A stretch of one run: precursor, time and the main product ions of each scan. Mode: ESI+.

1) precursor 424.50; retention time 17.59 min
147.0791 : 100 | 59.0614 : 90 | 185.1180 : 66 | 419.2231 : 51 | 411.2835 : 47 | 407.1956 : 44 | 409.2759 : 43 | 414.2956 : 43 | 349.1385 : 42 | 414.2063 : 42 | 385.3160 : 39 | 403.3065 : 39 | 371.1173 : 37 | 421.2437 : 36 | 419.3187 : 36 | 295.1082 : 34 | 357.2617 : 34 | 388.2440 : 32 | 415.2596 : 32 | 389.2685 : 31 | 397.3119 : 30 | 403.2398 : 29 | 171.1348 : 28 | 401.3058 : 28 | 371.2611 : 27 | 399.3293 : 27 | 207.0321 : 27 | 221.0876 : 27

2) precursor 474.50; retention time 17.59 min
184.0732 : 100 | 104.1058 : 39 | 185.0764 : 19 | 313.2739 : 15 | 124.9998 : 9 | 86.0952 : 7 | 258.1086 : 7 | 166.0625 : 5 | 105.1088 : 5 | 419.2579 : 5 | 341.0223 : 4

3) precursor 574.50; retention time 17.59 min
496.3410 : 100 | 441.1008 : 82 | 569.3271 : 77 | 568.3347 : 77 | 559.2040 : 76 | 518.3236 : 66 | 521.2481 : 63 | 525.2385 : 61 | 561.3182 : 37 | 570.3393 : 36 | 403.1467 : 34 | 534.3017 : 31 | 563.3299 : 29 | 559.3082 : 28 | 560.2081 : 26 | 184.0758 : 26 | 522.2551 : 26 | 562.3375 : 26 | 571.3401 : 25 | 509.2679 : 24 | 104.1079 : 23 | 565.3295 : 23 | 442.1100 : 23 | 147.0824 : 21 | 497.3502 : 21 | 551.2637 : 20 | 555.2073 : 18 | 572.3451 : 18

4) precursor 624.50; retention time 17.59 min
534.2988 : 100 | 610.1895 : 89 | 355.0705 : 66 | 616.1753 : 66 | 611.1902 : 59 | 612.1854 : 39 | 617.1835 : 38 | 535.2990 : 35 | 475.2254 : 23 | 613.1960 : 22 | 608.2342 : 22 | 356.0736 : 21 | 605.3461 : 19 | 221.0832 : 19 | 614.1807 : 18 | 371.1136 : 16 | 621.3525 : 16 | 606.3601 : 15 | 281.0531 : 13 | 267.0023 : 13 | 357.0725 : 12 | 613.2625 : 12 | 622.3500 : 11 | 620.2926 : 11 | 615.2811 : 11 | 609.4129 : 11 | 536.3006 : 11 | 613.4064 : 10

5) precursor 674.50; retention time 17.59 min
147.0805 : 100 | 534.2961 : 64 | 349.1342 : 58 | 616.1754 : 29 | 429.0882 : 22 | 350.1411 : 19 | 535.3004 : 18 | 371.1122 : 17 | 518.3214 : 13 | 665.3561 : 13 | 355.0747 : 12 | 387.0905 : 12 | 666.2002 : 12 | 148.0847 : 11 | 617.1817 : 11 | 475.2252 : 11 | 661.4227 : 10 | 659.3766 : 9 | 668.4103 : 9 | 341.0194 : 9 | 663.3938 : 9 | 536.2886 : 8 | 430.0894 : 8 | 227.2045 : 8 | 665.1980 : 7 | 525.2354 : 7 | 657.3629 : 7 | 656.4304 : 7

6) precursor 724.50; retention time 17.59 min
387.0931 : 100 | 371.1154 : 43 | 349.1328 : 28 | 388.0926 : 28 | 534.2904 : 27 | 147.0796 : 22 | 389.0922 : 13 | 719.2394 : 12 | 701.3918 : 11 | 707.3952 : 9 | 720.2397 : 8 | 535.3016 : 8 | 701.2075 : 7 | 372.1217 : 7 | 350.1372 : 7 | 713.2604 : 6 | 705.4116 : 5 | 709.4514 : 5 | 536.3021 : 5 | 718.5098 : 5 | 475.2147 : 4 | 704.5461 : 4

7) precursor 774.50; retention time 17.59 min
534.2946 : 100 | 758.2262 : 41 | 753.4677 : 39 | 754.4769 : 24 | 535.2996 : 21 | 760.2135 : 20 | 771.3600 : 18 | 759.2060 : 18 | 387.1021 : 15 | 518.3212 : 15 | 414.1977 : 15 | 767.4483 : 15 | 761.4316 : 14 | 756.5040 : 14 | 526.4609 : 12 | 766.1430 : 11 | 757.3911 : 11 | 475.2260 : 11 | 762.5121 : 10 | 761.2255 : 10 | 767.3556 : 9 | 762.2597 : 9 | 760.4001 : 9 | 762.4319 : 9 | 757.9712 : 9 | 763.3813 : 8 | 766.5217 : 8 | 763.2409 : 8

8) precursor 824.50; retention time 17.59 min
534.2969 : 100 | 518.3219 : 66 | 535.3002 : 38 | 519.3273 : 19 | 496.3409 : 14 | 475.2284 : 13 | 818.3666 : 9 | 387.0948 : 8 | 804.1161 : 8 | 616.1830 : 8 | 536.2994 : 7 | 817.4426 : 7 | 812.4272 : 7 | 804.5582 : 7 | 807.5652 : 7 | 520.3284 : 7 | 818.5033 : 7 | 820.3734 : 7 | 820.5544 : 6 | 805.3044 : 6 | 537.4120 : 6 | 806.5012 : 6 | 811.4156 : 6 | 816.0642 : 5 | 810.5524 : 5 | 805.4453 : 5 | 821.4051 : 5 | 814.4653 : 5

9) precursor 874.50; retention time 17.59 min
534.2983 : 100 | 518.3247 : 40 | 535.3002 : 38 | 536.3039 : 18 | 858.5689 : 18 | 521.2567 : 12 | 519.3236 : 12 | 867.4788 : 10 | 871.4520 : 10 | 860.4804 : 9 | 857.5667 : 9 | 532.6102 : 8 | 543.2300 : 8 | 872.5554 : 8 | 537.2989 : 7 | 496.3388 : 7 | 861.5394 : 7 | 862.5076 : 7 | 855.5738 : 6 | 475.2288 : 6 | 864.5328 : 6 | 674.4543 : 6 | 497.3391 : 6 | 547.2356 : 5 | 586.3192 : 5 | 856.5028 : 5 | 852.1974 : 5

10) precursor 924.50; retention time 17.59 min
534.2938 : 100 | 535.2961 : 23 | 518.3255 : 20 | 906.2538 : 17 | 902.4680 : 15 | 910.4528 : 14 | 536.2962 : 14 | 911.4738 : 12 | 922.0115 : 11 | 908.4700 : 11 | 475.2201 : 10 | 584.3088 : 9 | 916.5856 : 9 | 676.4209 : 9 | 913.5109 : 8 | 914.5394 : 8 | 694.3758 : 8 | 919.4915 : 8 | 496.3470 : 8 | 915.5325 : 8 | 901.5553 : 8 | 909.5267 : 7 | 913.4578 : 7 | 798.3216 : 6 | 459.2524 : 6 | 768.2979 : 6 | 559.1874 : 6 | 558.4956 : 6

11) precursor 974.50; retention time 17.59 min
616.1801 : 100 | 964.3021 : 97 | 534.2930 : 88 | 965.3134 : 61 | 617.1824 : 45 | 518.3264 : 40 | 966.3280 : 30 | 535.2937 : 29 | 536.2938 : 22 | 496.3419 : 19 | 960.3950 : 14 | 614.1976 : 13 | 972.4330 : 11 | 959.5334 : 10 | 958.5665 : 10 | 963.4147 : 10 | 957.5455 : 9 | 967.3067 : 9 | 966.4326 : 9 | 924.1833 : 8 | 964.5560 : 8 | 972.6434 : 8 | 955.4370 : 8 | 950.6140 : 7 | 951.4444 : 7 | 967.9245 : 6 | 965.5506 : 6 | 966.5767 : 6

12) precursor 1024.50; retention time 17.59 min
534.2999 : 100 | 535.2990 : 38 | 1013.6539 : 30 | 518.3182 : 29 | 1014.6710 : 24 | 1014.9604 : 15 | 536.3009 : 14 | 1016.6608 : 12 | 1020.6235 : 12 | 1021.9126 : 11 | 1008.5295 : 9 | 1015.6732 : 9 | 1015.5435 : 9 | 1006.9319 : 9 | 496.3297 : 8 | 1018.6108 : 8 | 1007.5718 : 8 | 1008.6534 : 8 | 1003.5781 : 8 | 584.3275 : 7 | 1022.5944 : 7 | 1009.5058 : 7 | 678.4433 : 6 | 519.3287 : 6 | 1018.7117 : 6 | 1014.4296 : 6 | 1001.4720 : 6 | 946.2108 : 6

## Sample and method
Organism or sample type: Homo sapiens
Instrument: TripleTOF 5600+
Study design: Serum metabolomics of patients with non-alcoholic steatohepatitis (NASH) and patients with hepatocellular carcinoma arising on a NASH background (NASH-HCC). The study looks for metabolites and pathways that separate the two groups.
Run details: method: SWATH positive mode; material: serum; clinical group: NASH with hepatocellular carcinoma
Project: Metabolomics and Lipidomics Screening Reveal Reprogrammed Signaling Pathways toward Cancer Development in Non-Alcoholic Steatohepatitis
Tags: NASH, HCC, Cancer, Metabolomics
Repository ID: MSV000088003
